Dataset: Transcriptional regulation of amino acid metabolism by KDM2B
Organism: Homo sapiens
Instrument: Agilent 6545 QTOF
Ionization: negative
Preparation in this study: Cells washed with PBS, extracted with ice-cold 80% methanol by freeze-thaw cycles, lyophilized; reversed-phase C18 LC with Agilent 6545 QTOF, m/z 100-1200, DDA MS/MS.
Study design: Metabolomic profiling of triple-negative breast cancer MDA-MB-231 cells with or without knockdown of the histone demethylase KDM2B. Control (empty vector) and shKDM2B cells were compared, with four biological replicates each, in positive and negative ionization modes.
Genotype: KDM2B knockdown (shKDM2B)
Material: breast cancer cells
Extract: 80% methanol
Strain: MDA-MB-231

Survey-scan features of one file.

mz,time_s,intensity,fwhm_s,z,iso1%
369.0349,721,1.7e5,13,-,-
312.9906,721,6.4e4,6,-,-
343.1586,721,5.5e4,6,1,24
242.9853,721,4.0e4,5,-,-
464.1867,722,4.2e4,9,-,-
207.0460,722,5.2e4,23,-,-
186.9977,723,5.8e4,47,-,-
392.1473,723,4.5e4,4,-,-
283.0006,723,1.1e5,133,1,13
253.0101,723,5.1e4,23,-,-
406.9967,724,7.2e4,46,-,-
251.0925,725,2.5e5,5,1,13
526.1660,725,9.3e4,4,1,21
139.0001,725,4.7e4,23,-,-
284.9962,726,9.4e4,129,-,-
541.0150,726,3.5e4,6,-,-
313.0112,726,5.2e4,4,-,-
760.4485,726,3.6e4,4,1,51
519.0107,727,4.8e4,56,-,-
269.0857,727,1.9e5,6,1,15
320.9983,727,1.6e5,44,-,-
245.0017,727,9.4e4,43,-,-
388.0296,727,3.7e4,95,-,-
299.0121,728,6.8e4,55,-,-
259.1549,728,3.1e5,5,1,13
332.9981,728,9.2e4,7,-,-
287.1505,729,2.3e5,5,1,15
206.0499,729,5.3e4,19,-,-
222.0846,730,6.8e4,4,-,-
279.0061,730,6.3e4,8,-,-
295.0002,731,8.8e4,90,-,-
267.0061,731,6.2e4,82,-,-
293.0034,731,5.4e4,58,-,-
249.0205,732,3.5e5,116,-,-
300.9915,732,1.3e5,130,-,-
368.9998,733,1.7e5,8,-,-
331.0021,733,7.9e4,100,-,-
162.9814,733,7.8e4,119,-,-
180.8987,733,6.1e4,72,-,-
489.0215,733,5.9e4,6,-,-
250.9944,733,5.7e4,5,-,-
435.0281,733,8.2e4,6,-,-
406.9966,733,7.7e4,7,-,-
466.9979,733,6.6e4,54,-,-
406.0207,733,4.7e4,117,-,-
498.1718,733,4.6e4,4,-,-
194.0296,733,4.2e4,80,-,-
371.0147,734,1.3e5,114,-,-
403.0209,734,1.2e5,59,-,-
333.0179,734,9.6e4,9,-,-
344.9967,734,9.0e4,24,-,-
289.0083,734,8.9e4,50,-,-
310.9954,734,5.2e4,13,-,-
238.0367,734,3.6e4,25,-,-
241.1445,735,1.0e5,5,-,-
272.1865,735,8.1e4,5,-,-
282.9826,736,1.7e5,11,-,-
242.9432,737,3.8e4,13,-,-
370.9605,738,3.5e5,5,1,9
407.0160,738,8.4e4,5,-,-
334.0767,738,3.7e4,25,-,-
328.9877,739,1.2e5,8,-,-
173.0269,739,8.7e4,4,-,-
285.1705,739,5.1e4,19,-,-
543.0290,739,3.6e4,49,-,-
402.0448,739,5.5e4,50,-,-
311.0125,739,5.3e4,12,-,-
369.0349,740,1.6e5,44,-,-
315.0075,740,9.4e4,65,-,-
281.0456,740,8.2e4,28,-,-
565.0322,740,4.1e4,33,-,-
273.1710,741,6.5e4,8,1,21
356.9991,742,2.2e5,77,1,10
367.0196,742,1.2e5,95,-,-
523.0235,742,5.7e4,53,-,-
517.0311,742,4.6e4,31,-,-
252.9895,742,4.3e4,15,-,-
346.9951,743,1.5e5,37,-,-
271.1555,743,1.1e5,6,1,20
491.0166,743,6.2e4,12,-,-
370.9946,744,1.4e5,8,-,-
329.0040,744,9.5e4,48,-,-
411.0468,744,7.9e4,36,-,-
349.0120,744,7.7e4,31,-,-
533.0267,744,5.3e4,47,-,-
275.0575,745,3.4e5,107,-,-
415.0216,745,1.6e5,147,-,-
344.9794,745,1.4e5,6,-,-
280.9832,745,1.3e5,13,-,-
449.0061,745,1.1e5,102,-,-
313.0102,745,6.9e4,16,-,-
537.0382,745,4.1e4,52,1,23
268.9854,745,1.1e5,8,-,-
207.0459,747,5.6e4,8,-,-
521.0437,748,4.5e4,38,-,-
368.9993,748,1.6e5,5,-,-
551.0164,748,4.8e4,51,-,-
240.9900,749,2.0e5,14,-,-
473.1921,749,1.7e5,10,1,29
213.1490,749,7.9e4,5,-,-
287.1505,749,5.1e4,7,-,-
243.0055,749,4.8e4,20,-,-
185.1176,749,3.9e4,6,-,-
193.0299,749,6.4e4,32,-,-
251.0538,749,6.3e4,16,-,-
281.1429,750,8.7e4,7,1,14
541.0500,750,5.9e4,41,-,-
238.0716,751,6.9e4,7,-,-
331.0022,751,6.7e4,3,-,-
573.0194,751,4.3e4,6,-,-
435.9578,751,3.6e4,6,-,-
453.0155,751,1.9e5,6,1,16
335.0133,751,1.3e5,149,-,-
371.0148,751,1.2e5,11,-,-
399.0258,751,1.1e5,24,-,-
459.0275,751,7.7e4,12,-,-
269.0020,751,5.3e4,11,-,-
351.1567,752,1.0e5,4,1,14
276.1814,752,4.3e4,4,-,-
543.0107,752,3.9e4,14,-,-
401.0046,753,1.9e5,89,-,-
463.0225,753,1.3e5,147,-,-
399.0088,753,1.1e5,21,-,-
180.9879,753,6.0e4,6,-,-
419.0326,754,2.3e5,128,-,-
379.0010,754,1.8e5,72,1,11
199.1330,754,1.4e5,5,1,10
269.1393,754,1.4e5,9,-,-
344.9794,754,1.1e5,10,-,-
477.0377,754,8.9e4,112,-,-
493.0129,754,6.9e4,53,-,-
331.0465,754,6.5e4,5,-,-
523.0235,754,4.7e4,18,-,-
231.1598,754,3.9e4,6,-,-
229.0086,754,3.8e4,9,-,-
186.9977,754,6.4e4,11,-,-
297.1342,754,6.3e4,5,-,-
575.0160,754,4.0e4,8,-,-
360.9941,756,1.8e5,10,1,12
332.9982,756,1.2e5,58,-,-
417.2140,756,1.2e5,5,-,-
288.9916,756,9.7e4,18,-,-
512.2694,756,5.3e4,8,1,34
311.1325,757,5.9e4,9,-,-
273.1349,757,5.3e4,3,-,-
320.9984,758,1.2e5,6,-,-
353.0041,758,1.6e5,152,-,-
491.0337,758,5.4e4,4,-,-
253.0102,758,4.7e4,12,-,-
309.1019,758,3.5e4,7,-,-
338.9885,759,1.7e5,12,1,11
464.1866,759,1.1e5,4,1,27
406.9966,759,1.1e5,28,1,17
427.0204,759,1.0e5,109,-,-
493.0493,759,6.6e4,4,-,-
347.2437,759,6.1e4,4,-,-
488.9995,759,4.0e4,4,-,-
286.2021,759,3.7e4,5,-,-
871.4961,760,1.1e5,4,1,40
331.0021,760,6.3e4,4,-,-
201.1126,760,5.9e4,4,-,-
549.0014,760,3.9e4,18,-,-
259.1549,761,7.9e4,5,-,-
374.9900,763,1.7e5,72,-,-
312.9908,763,8.2e4,67,-,-
201.1490,763,7.3e4,4,-,-
429.0362,763,1.3e5,123,-,-
268.9854,763,5.0e4,7,-,-
299.1867,763,4.8e4,6,-,-
565.0317,763,3.8e4,6,-,-
245.1759,763,3.8e4,3,-,-
587.0367,763,3.6e4,31,-,-
549.0374,763,3.6e4,6,-,-
433.0117,764,1.9e5,150,-,-
481.0130,764,1.3e5,107,-,-
311.0123,764,5.6e4,6,-,-
376.9850,764,1.7e5,35,-,-
272.1866,764,8.4e4,4,-,-
493.0493,764,7.0e4,4,-,-
303.1815,764,5.2e4,5,-,-
267.1236,764,4.9e4,4,-,-
393.0178,765,1.0e5,92,-,-
209.1538,766,1.1e5,4,-,-
331.0007,766,9.1e4,15,-,-
244.0014,766,5.0e4,7,-,-
298.9936,766,1.2e5,11,-,-
389.0052,767,1.5e5,155,-,-
228.9896,767,5.0e4,23,-,-
229.1440,767,4.6e4,5,-,-
469.0289,768,2.8e5,110,-,-
244.9849,768,6.9e4,46,-,-
521.0436,768,4.7e4,9,1,24
569.0262,768,3.8e4,7,-,-
407.0157,769,9.0e4,4,1,17
285.1705,769,5.1e4,6,-,-
271.1915,769,3.5e4,7,-,-
325.0091,769,1.3e5,90,-,-
193.0296,769,7.5e4,10,-,-
199.0161,769,5.8e4,6,-,-
506.1788,769,4.9e4,10,-,-
